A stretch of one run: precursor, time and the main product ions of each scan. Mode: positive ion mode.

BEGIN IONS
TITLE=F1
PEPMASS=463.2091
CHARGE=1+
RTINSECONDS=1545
224.9790 100
463.2085 42
223.9780 21
461.1932 20
459.1772 5
222.9764 4
460.1928 3
208.9852 3
207.9762 3
184.8880 3
123.1171 3
END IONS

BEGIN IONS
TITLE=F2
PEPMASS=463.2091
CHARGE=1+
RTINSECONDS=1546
445.4818 100
446.2200 47
403.3961 24
405.3533 16
417.4432 13
444.5060 9
207.1069 8
419.4180 7
402.1739 7
376.3744 7
305.3383 6
407.3274 6
389.3920 6
359.2734 6
361.2227 5
341.3584 5
307.2951 4
400.1072 4
325.3556 4
453.9525 3
460.3922 3
406.3538 3
END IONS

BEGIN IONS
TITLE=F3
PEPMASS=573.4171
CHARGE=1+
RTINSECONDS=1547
426.3640 100
555.4913 99
513.3063 80
515.2331 74
556.6216 48
528.4749 37
514.2614 34
510.0690 29
529.8672 27
462.8978 25
511.4403 24
425.4740 20
551.9190 20
483.4102 19
476.4702 19
487.3211 17
564.8057 17
295.0368 17
317.0608 17
300.1906 16
473.3528 15
566.0721 15
END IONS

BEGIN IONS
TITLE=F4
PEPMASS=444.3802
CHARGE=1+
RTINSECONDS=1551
426.5097 100
325.3800 85
427.3233 73
429.2256 40
386.2706 21
384.3393 21
381.3195 20
359.2507 18
388.3992 17
301.2044 17
409.3335 16
385.4322 13
307.3436 10
368.9335 10
398.3957 9
428.0528 9
283.1828 8
323.3148 8
351.3497 8
241.0932 8
123.1095 7
166.0602 7
END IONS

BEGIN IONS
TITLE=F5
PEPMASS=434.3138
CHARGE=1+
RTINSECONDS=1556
98.9841 100
124.9996 62
184.0734 55
178.0281 34
162.0077 27
130.0861 25
128.9532 18
416.3642 15
210.9532 14
366.9837 14
277.1263 13
244.9733 13
228.9569 12
118.0512 12
95.9434 12
291.1280 12
END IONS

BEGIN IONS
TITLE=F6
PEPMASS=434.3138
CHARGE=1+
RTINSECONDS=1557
416.4127 100
389.3356 51
417.3655 41
322.8392 29
376.4315 29
321.0735 25
374.2402 15
371.3078 14
184.1672 13
177.9327 12
280.1353 11
324.9971 11
291.3218 11
353.2985 10
332.3201 10
398.3497 9
375.2746 8
137.0274 8
406.4729 8
149.0408 8
125.0141 8
319.3063 8
END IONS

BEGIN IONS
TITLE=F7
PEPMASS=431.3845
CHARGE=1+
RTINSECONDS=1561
244.1019 100
173.0988 31
228.1788 20
209.1158 14
163.1056 10
226.1244 10
191.1063 7
386.2910 5
149.0628 5
227.1330 4
130.9907 4
272.2050 4
181.1109 3
320.9931 3
413.3854 3
95.0923 3
208.1583 3
107.0285 3
147.0865 2
END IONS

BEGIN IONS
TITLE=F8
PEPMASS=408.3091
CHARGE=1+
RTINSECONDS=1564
250.1662 100
221.1210 89
266.1502 72
362.3202 68
363.3278 53
249.1346 27
220.1334 20
222.1406 19
406.3090 12
294.1143 8
248.1323 7
391.3781 6
389.8723 4
399.7623 2
267.1632 2
348.4172 2
END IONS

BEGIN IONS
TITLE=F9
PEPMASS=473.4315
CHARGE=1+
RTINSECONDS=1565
417.4069 100
456.4738 80
413.4082 60
428.7492 47
415.2675 41
239.1918 41
347.3370 37
438.2749 32
389.9643 29
427.5222 27
399.4071 26
457.4392 25
369.3217 24
333.3052 20
173.1606 19
167.2141 18
414.3076 17
311.3642 16
407.4319 16
353.2782 16
385.3878 15
237.2755 15
END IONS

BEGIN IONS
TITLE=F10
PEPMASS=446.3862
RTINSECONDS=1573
430.1440 100
429.4730 80
428.5012 50
308.2381 18
401.4153 16
389.4576 15
411.2971 13
333.3820 10
431.1762 10
141.1396 9
325.9183 9
288.2335 9
361.1455 8
369.3106 8
193.0063 8
227.2801 7
365.3494 7
421.2547 7
383.0808 7
387.2824 6
239.1891 6
151.1625 6
END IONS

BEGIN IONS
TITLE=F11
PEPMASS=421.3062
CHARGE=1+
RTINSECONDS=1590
376.3008 100
403.3778 53
404.3408 15
361.3040 11
193.1576 7
385.4522 6
375.4214 6
331.3743 5
347.4192 4
295.2417 4
339.1432 3
291.3189 3
301.3203 3
365.3438 3
319.3521 3
239.0337 3
379.1667 3
378.2865 3
321.3950 3
277.2955 3
189.1986 2
140.1665 2
END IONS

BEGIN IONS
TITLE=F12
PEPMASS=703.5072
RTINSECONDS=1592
695.1385 100
183.9388 17
568.9162 13
686.5080 12
685.5686 6
385.3554 5
355.8408 5
265.1613 4
377.7416 4
341.3848 3
221.2108 3
695.9188 3
642.0726 3
177.2161 3
334.2070 3
673.4980 3
687.1611 3
353.2659 3
651.1915 3
494.1194 2
643.1123 2
END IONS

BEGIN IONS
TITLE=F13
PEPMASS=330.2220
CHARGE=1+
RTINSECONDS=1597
270.2438 100
128.9538 38
98.9839 31
142.8897 22
294.1764 19
109.9456 16
319.9794 15
298.9310 15
113.1358 14
214.9058 14
END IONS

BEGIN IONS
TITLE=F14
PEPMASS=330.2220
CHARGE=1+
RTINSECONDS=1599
270.2725 100
312.3693 50
313.3640 29
272.1877 19
255.0489 16
269.2462 13
176.9996 12
245.1780 11
210.1345 10
256.1705 10
275.1552 9
285.3291 8
252.0752 7
299.7658 6
271.1874 6
252.8914 6
130.1059 5
191.1884 5
267.1474 5
97.0817 5
213.2309 5
145.0966 4
END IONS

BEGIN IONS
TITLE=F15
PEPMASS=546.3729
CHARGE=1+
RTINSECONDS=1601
487.2790 100
104.1067 38
146.9821 7
333.6649 6
523.1584 5
535.2264 5
273.0856 4
92.0674 4
END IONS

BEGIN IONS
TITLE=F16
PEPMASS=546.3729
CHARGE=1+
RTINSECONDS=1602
529.5454 100
487.4195 85
528.5860 43
501.5830 20
511.4279 16
489.4790 13
486.3927 10
488.4502 9
527.8011 9
434.3264 7
500.5008 6
461.1855 5
457.4123 5
195.1069 5
513.5218 5
164.9146 5
383.4097 5
384.1013 4
465.2148 4
251.1931 4
458.1219 4
428.3641 4
END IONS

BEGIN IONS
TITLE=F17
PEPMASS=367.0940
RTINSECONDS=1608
308.9965 100
349.3152 69
340.0742 29
307.2646 14
331.2933 11
151.1442 10
123.0518 8
205.1489 8
165.1446 7
181.1994 7
305.3611 6
251.2310 6
109.0707 6
265.3060 5
311.2224 5
223.1389 5
193.2440 5
323.0767 5
137.0748 5
149.0852 5
191.1313 4
267.2058 4
END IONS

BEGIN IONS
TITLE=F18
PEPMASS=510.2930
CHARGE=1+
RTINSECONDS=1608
449.2407 100
510.2931 100
167.9798 50
426.3118 17
467.2498 7
384.2291 6
291.1947 6
104.1068 5
END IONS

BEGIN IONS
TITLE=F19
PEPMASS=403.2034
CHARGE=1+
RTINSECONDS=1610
403.2021 100
347.1405 73
283.2632 29
291.0780 23
284.2667 8
149.0588 5
300.3252 4
135.9114 3
394.8810 3
359.7902 3
128.8771 3
286.8143 3
144.8291 3
END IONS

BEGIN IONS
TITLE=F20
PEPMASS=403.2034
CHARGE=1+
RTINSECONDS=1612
329.1573 100
347.2139 96
385.4207 82
283.2885 39
284.2399 24
384.6739 20
359.2519 18
361.2453 17
133.0329 9
291.1132 8
195.1597 7
367.3678 7
233.2160 7
148.9253 7
217.1774 7
344.2202 6
215.0702 6
121.0218 6
343.1122 6
253.1536 6
277.2542 6
151.1349 5
END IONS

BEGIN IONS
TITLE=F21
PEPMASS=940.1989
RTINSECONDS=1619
566.2772 100
584.2507 31
340.0914 14
922.6959 13
884.7540 10
853.5886 7
284.6851 7
921.5363 7
852.5464 6
904.6405 6
863.6077 5
882.5417 5
820.6124 5
763.9384 5
906.6748 4
847.2772 4
841.0204 4
679.6599 4
879.6559 4
799.7701 4
363.9146 4
856.0847 4
END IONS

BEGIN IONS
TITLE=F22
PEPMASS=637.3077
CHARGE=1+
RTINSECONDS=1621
629.0839 100
581.2972 22
393.2119 8
503.0175 6
525.1729 4
377.8096 4
337.0373 3
251.8286 3
355.8938 3
607.0000 2
341.4013 2
619.4214 2
END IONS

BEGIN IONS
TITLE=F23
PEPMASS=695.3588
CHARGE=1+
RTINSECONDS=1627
677.7590 100
637.3541 61
594.5859 60
635.6564 44
593.2424 38
639.4892 38
619.2858 35
560.4276 29
597.7903 28
609.6879 28
184.1024 22
590.5042 22
676.7794 20
156.9477 20
598.5233 20
678.7445 19
437.3617 19
281.2357 18
653.4547 18
347.6659 18
632.4752 15
547.6174 14
END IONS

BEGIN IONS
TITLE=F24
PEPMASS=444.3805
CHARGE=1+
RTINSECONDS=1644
427.4428 100
429.2457 61
426.4782 50
384.2394 35
381.4044 23
318.3340 22
385.3648 19
387.3853 19
388.3574 17
177.0053 17
319.3440 15
223.2007 15
399.7206 15
305.2547 13
188.1617 13
131.1495 12
286.2608 11
359.1531 11
382.9609 11
409.4753 11
164.0891 10
360.2591 9
END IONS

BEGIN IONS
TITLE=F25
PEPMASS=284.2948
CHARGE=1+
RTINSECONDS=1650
266.1823 100
267.1251 46
248.2283 39
242.2535 25
240.2253 18
224.2474 13
239.1826 9
166.2071 9
199.1155 8
149.0332 7
191.1256 7
210.1135 7
222.9798 7
200.2562 6
129.0959 6
257.1343 5
155.1749 5
241.1062 4
110.1156 4
130.0479 4
235.2094 4
226.1778 3
END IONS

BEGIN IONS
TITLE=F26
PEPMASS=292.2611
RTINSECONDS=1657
275.1440 100
274.2653 84
236.2221 40
257.2068 32
251.1289 23
191.1415 22
233.1930 18
151.0977 18
249.2302 17
205.1043 17
239.1111 15
124.9720 14
256.1411 13
163.1237 12
219.2546 11
128.8477 11
187.1084 11
232.1809 11
133.9232 9
165.0976 9
170.9985 9
282.7547 9
END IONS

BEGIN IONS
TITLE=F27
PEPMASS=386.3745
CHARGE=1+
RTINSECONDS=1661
368.3564 100
326.3628 35
297.3231 24
341.2417 22
330.1391 16
325.3866 11
323.3209 10
301.2886 9
358.3385 9
344.0321 8
350.1209 8
347.0549 8
232.1935 8
215.1884 7
284.2136 7
283.2124 7
354.7903 5
265.1651 5
345.1115 5
255.0891 5
327.3997 5
157.1676 5
END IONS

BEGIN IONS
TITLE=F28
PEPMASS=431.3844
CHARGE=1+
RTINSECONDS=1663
244.1729 100
245.1443 92
229.1642 64
228.1914 57
415.3491 35
350.3509 30
227.1501 27
312.3177 21
174.0835 20
414.3859 20
173.1546 20
313.2935 15
323.0154 14
199.2259 13
210.2117 13
311.3731 12
320.9739 11
194.0782 11
387.0259 10
193.1513 9
164.0905 8
198.2012 8
END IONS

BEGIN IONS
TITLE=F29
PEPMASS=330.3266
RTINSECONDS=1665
313.3008 100
312.3220 15
162.9325 9
162.9245 9
END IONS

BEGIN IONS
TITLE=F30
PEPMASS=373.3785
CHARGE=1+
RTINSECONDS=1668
312.3191 100
284.2639 98
128.9520 85
113.0114 64
140.9313 64
299.3159 57
298.7987 56
287.8302 55
174.1979 53
295.2568 49
END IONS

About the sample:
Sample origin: Homo sapiens
MS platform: LTQ Orbitrap Velos
Treatment: icMERS-CoV infection
Material: primary lung fibroblasts
Time: 36 h
Method: lipidomics LC-MS/MS, positive mode, HSS T3, LTQ Orbitrap Velos
Title: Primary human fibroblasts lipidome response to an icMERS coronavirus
